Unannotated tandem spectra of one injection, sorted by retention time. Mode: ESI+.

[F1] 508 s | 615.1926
M/Z: 81.068 121.100 139.113 149.095 152.174 167.107 177.056 191.104 287.055 287.118 288.057 293.139 294.136 311.158 312.152 325.152 329.157 330.155 331.187 354.204 439.176 568.937
Height: 25 13 8 93 4 46 4 8 100 9 14 17 7 12 5 6 15 9 6 6 5 6

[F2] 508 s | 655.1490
M/Z: 124.098 147.044 148.053 163.101 165.059 177.056 207.063 291.105 309.093 317.061 317.109 318.071 339.104 347.079 348.072
Height: 3 100 5 3 3 32 7 9 6 9 5 4 6 22 9

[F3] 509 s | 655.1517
M/Z: 147.045 148.050 165.054 177.057 179.055 207.065 291.096 309.097 317.063 347.076 348.084
Height: 100 12 4 30 4 5 8 14 8 35 6

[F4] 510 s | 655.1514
M/Z: 91.059 145.034 147.045 148.047 165.056 177.055 207.066 291.082 309.095 317.071 340.154 347.077 348.091
Height: 3 4 100 12 6 40 5 10 15 9 4 34 7

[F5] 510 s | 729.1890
M/Z: 207.066 208.069 361.093 362.099 369.116
Height: 77 5 100 18 10

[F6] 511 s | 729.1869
M/Z: 207.066 208.070 361.093 362.097 369.117
Height: 76 7 100 19 8

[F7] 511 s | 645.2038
M/Z: 79.052 81.069 121.102 139.111 149.097 150.101 167.106 168.112 237.081 293.140 294.139 311.150 312.159 317.067 318.071 319.079 329.164 330.170
Height: 3 21 11 6 76 11 63 6 5 19 4 23 3 100 13 3 30 5

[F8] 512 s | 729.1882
M/Z: 207.067 208.068 361.092 362.096 369.119
Height: 62 6 100 18 10

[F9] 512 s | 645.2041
M/Z: 79.053 81.070 93.071 111.044 121.102 122.107 139.112 149.097 150.097 167.107 168.111 237.071 293.138 294.138 311.149 312.150 317.067 318.070 329.158 330.162
Height: 3 35 4 3 14 4 6 87 9 62 9 4 18 5 25 8 100 15 25 4

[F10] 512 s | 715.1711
M/Z: 175.039 207.065 208.069 347.076 351.105 369.122 370.130
Height: 3 100 16 18 8 13 4

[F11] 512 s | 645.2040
M/Z: 81.070 93.071 121.102 139.110 145.049 149.096 150.101 167.107 168.111 293.139 294.142 311.148 312.146 317.066 318.068 329.161 330.161
Height: 27 3 9 5 3 91 8 85 8 23 4 30 7 100 19 39 6

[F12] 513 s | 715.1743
M/Z: 175.042 207.066 208.071 347.075 348.074 351.113 369.120 370.126
Height: 5 100 12 23 3 8 18 5

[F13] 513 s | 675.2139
M/Z: 79.055 81.069 121.099 139.110 149.096 150.104 167.108 168.108 293.140 311.149 312.146 329.160 347.076 348.076 349.092
Height: 4 27 12 5 65 5 52 6 14 20 4 21 100 23 3

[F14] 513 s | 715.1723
M/Z: 175.039 207.066 208.069 347.078 348.078 351.110 369.118 370.112
Height: 4 100 10 18 4 5 14 3

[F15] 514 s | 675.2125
M/Z: 81.071 93.069 121.101 139.112 149.097 150.099 167.108 168.110 293.139 311.148 312.156 329.159 330.164 347.077 348.080
Height: 20 4 8 4 70 7 58 7 16 19 4 21 4 100 21

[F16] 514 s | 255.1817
M/Z: 67.055 69.071 71.048 81.070 85.065 93.074 95.085 97.102 105.070 107.082 119.087 121.102 125.096 133.108 135.121 145.102 146.110 147.116 149.101 149.133 159.117 160.119 161.132 169.096 173.131 175.151 175.197 177.160 178.154 187.135 191.145 201.161 202.168 211.153 217.195 219.181
Height: 6 10 9 8 73 14 23 6 15 13 21 9 12 10 19 8 6 5 5 8 100 11 9 8 5 19 5 12 6 5 8 33 13 7 5 8

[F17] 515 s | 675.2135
M/Z: 81.070 121.103 149.097 150.100 167.107 168.110 293.137 294.143 311.147 312.153 329.159 330.164 347.076 348.080
Height: 21 7 65 6 46 4 13 4 16 3 20 4 100 19

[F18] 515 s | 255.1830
M/Z: 67.051 71.053 85.065 86.072 93.070 95.087 97.065 105.072 107.089 109.104 111.080 117.071 119.089 121.102 123.112 125.096 131.079 133.106 135.122 145.105 147.120 157.121 159.115 160.120 161.133 162.141 169.103 173.134 175.152 177.159 178.165 191.145 191.182 199.143 201.159 219.173
Height: 8 9 55 5 24 14 7 23 8 8 6 5 24 17 7 16 10 11 22 19 7 6 100 15 34 8 8 5 11 13 8 6 6 6 35 17

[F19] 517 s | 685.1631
M/Z: 177.055 178.060 321.102 339.108 347.077
Height: 100 11 8 13 20

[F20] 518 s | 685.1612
M/Z: 145.031 177.055 178.058 321.096 339.108 347.077
Height: 3 100 9 7 15 19

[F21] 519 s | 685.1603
M/Z: 177.056 178.060 321.097 339.107 340.112 347.077 348.080
Height: 100 10 8 11 4 20 4

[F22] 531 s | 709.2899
M/Z: 97.029 133.104 134.102 149.037 167.035 168.045 189.133 191.141 207.067 208.071 209.154 275.092 303.088 321.097 321.207 322.096 322.180 339.104 340.113 353.228 385.159
Height: 34 9 6 5 74 11 7 38 100 26 14 12 16 77 7 25 8 31 9 6 6

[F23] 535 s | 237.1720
M/Z: 59.051 67.055 69.034 69.072 79.054 81.031 81.069 85.064 93.071 95.050 95.087 105.071 107.085 109.066 109.102 111.082 117.071 119.088 121.066 121.100 123.080 123.118 124.123 129.079 133.102 135.082 135.116 137.107 149.132 159.118 160.121 161.097 161.137 163.113 176.118 219.174
Height: 7 8 58 9 9 6 18 17 81 7 21 6 44 10 48 32 6 16 11 21 13 19 9 7 8 42 100 7 9 22 7 8 13 9 7 16

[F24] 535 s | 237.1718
M/Z: 67.054 69.034 69.072 69.091 79.055 81.070 85.059 89.880 91.054 93.070 94.073 95.082 97.105 105.069 107.086 109.067 109.101 110.104 111.081 119.086 121.104 123.080 123.117 135.081 135.118 136.123 137.097 145.103 149.099 159.120 161.128 163.112 175.132 176.120 201.164 219.174
Height: 9 100 6 6 11 40 6 6 8 70 10 15 8 6 26 8 67 10 25 8 9 11 20 50 94 10 6 10 6 11 7 7 6 9 7 14

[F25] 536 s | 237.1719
M/Z: 67.056 69.034 69.069 70.036 79.054 81.069 85.064 91.054 93.070 95.057 95.088 105.069 107.087 109.103 110.104 111.082 121.105 123.082 123.118 125.100 131.082 134.103 135.080 135.117 136.118 137.096 149.094 149.137 159.114 161.099 161.130 162.136 163.115 175.153 176.137 219.182
Height: 13 100 12 9 8 30 7 10 75 8 12 10 36 39 9 13 13 13 18 8 7 8 20 80 9 13 10 8 14 8 16 8 9 10 8 12

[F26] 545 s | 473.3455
M/Z: 201.161 219.174 220.179 237.128 237.185 238.188 337.191
Height: 4 36 11 3 100 19 4

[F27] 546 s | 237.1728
M/Z: 67.054 69.031 69.071 79.056 81.070 93.069 95.086 97.064 105.071 107.086 109.105 111.081 119.087 121.066 121.101 123.079 123.117 124.122 131.085 133.106 135.082 135.119 137.095 145.102 149.096 150.100 159.116 161.132 163.113 177.124 189.130 201.163 204.153 205.154 219.174 220.182
Height: 5 6 7 4 22 14 13 15 6 16 13 36 10 5 19 6 63 6 7 5 7 7 6 10 100 12 8 25 30 4 15 4 28 5 57 7

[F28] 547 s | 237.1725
M/Z: 67.054 69.034 69.070 79.054 81.070 91.054 93.070 95.086 97.066 105.071 107.086 109.064 109.102 111.081 119.086 121.066 121.102 123.081 123.117 131.085 135.081 135.118 137.095 145.102 149.097 150.100 159.118 161.098 161.133 163.113 176.123 177.127 189.129 204.152 219.175 220.178
Height: 7 5 7 5 20 5 13 12 10 6 18 5 17 39 10 5 15 5 54 5 7 13 5 7 100 11 8 4 18 24 5 6 13 26 55 12

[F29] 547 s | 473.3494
M/Z: 219.175 220.177 221.181 237.186 238.191
Height: 58 6 3 100 18

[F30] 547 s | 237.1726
M/Z: 67.055 69.032 69.069 79.055 81.070 93.071 95.086 97.065 105.070 107.086 109.101 111.081 119.087 121.101 123.081 123.118 124.122 131.084 133.100 135.080 135.116 137.097 145.103 149.097 150.102 159.116 161.097 161.134 163.112 176.120 177.163 189.129 204.151 205.153 219.175 220.180
Height: 6 4 6 6 17 18 8 8 6 21 16 45 11 18 5 57 5 5 6 9 17 4 6 100 9 7 4 16 27 5 4 13 28 5 68 9

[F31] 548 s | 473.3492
M/Z: 219.175 220.177 237.186 238.191
Height: 53 12 100 16

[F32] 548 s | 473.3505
M/Z: 219.176 220.175 237.187 238.189
Height: 59 9 100 19

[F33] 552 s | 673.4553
M/Z: 109.102 123.121 126.061 147.119 161.137 167.105 173.197 182.110 191.119 199.160 213.169 216.178 229.164 231.160 241.157 245.156 255.212 256.223 257.222 273.222 273.259 274.223 283.210 284.217 293.142 301.217 302.217 303.225 319.233 320.230 337.239 338.233 347.068
Height: 5 5 5 6 6 6 5 5 6 5 5 6 6 7 8 8 26 8 10 7 7 7 11 8 6 100 25 6 13 11 18 8 8

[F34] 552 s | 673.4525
M/Z: 95.086 109.102 119.085 121.103 125.058 135.116 149.132 165.093 173.126 175.138 177.089 187.150 191.106 193.121 201.160 202.173 213.166 219.150 245.153 255.209 256.215 257.229 273.222 274.229 283.211 301.217 302.219 303.224 319.222 323.198 337.240 347.070 347.158 348.073 431.248
Height: 4 6 5 5 4 4 4 4 5 5 4 7 6 4 6 4 6 5 9 27 6 10 11 4 12 100 28 6 26 4 26 13 4 5 4

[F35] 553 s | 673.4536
M/Z: 81.073 109.102 119.095 121.098 123.120 133.105 147.113 149.131 173.122 177.097 199.152 201.169 202.123 207.062 213.157 255.212 256.211 257.224 258.314 273.225 283.201 284.206 301.216 301.319 302.225 303.226 319.230 335.187 337.234 338.246 347.078
Height: 4 4 3 4 4 5 4 5 4 6 4 6 3 3 6 23 4 16 3 13 13 4 100 8 30 3 19 3 24 4 5

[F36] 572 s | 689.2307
M/Z: 149.093 167.131 274.293 311.142 335.216 336.224 338.222 361.092 362.100 477.547 513.042 671.220 671.272 672.219 672.325
Height: 10 5 5 4 10 7 5 100 17 4 4 13 11 7 5

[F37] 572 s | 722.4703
M/Z: 297.168 299.150 317.225 335.225 336.227 337.223 353.233 353.317 354.238 355.218 370.060 370.250 371.258 423.050 454.713
Height: 5 5 5 100 21 6 84 7 23 5 4 16 9 5 4

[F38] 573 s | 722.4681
M/Z: 177.047 317.197 317.251 333.211 333.930 335.226 335.356 336.230 337.212 351.230 353.230 354.236 355.225 369.093 370.257 705.438
Height: 4 4 4 3 3 91 3 24 4 4 100 19 8 4 13 4

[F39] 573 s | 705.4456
M/Z: 159.114 161.144 177.054 183.103 207.067 317.216 319.231 335.222 336.227 337.237 339.114 350.256 353.232 354.242 495.366
Height: 3 5 4 3 3 6 4 100 23 5 4 3 12 4 3

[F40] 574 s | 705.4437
M/Z: 177.054 299.238 301.231 317.218 319.224 335.222 335.302 335.370 336.223 337.202 353.240 354.250 369.220
Height: 4 3 4 8 5 100 11 4 16 3 10 4 3

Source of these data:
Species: Eremophila margarethae
Mass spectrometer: micrOTOF-Q II
Sample: material: leaf extract; phylogenetic clade: h10; setting: eremean
Study: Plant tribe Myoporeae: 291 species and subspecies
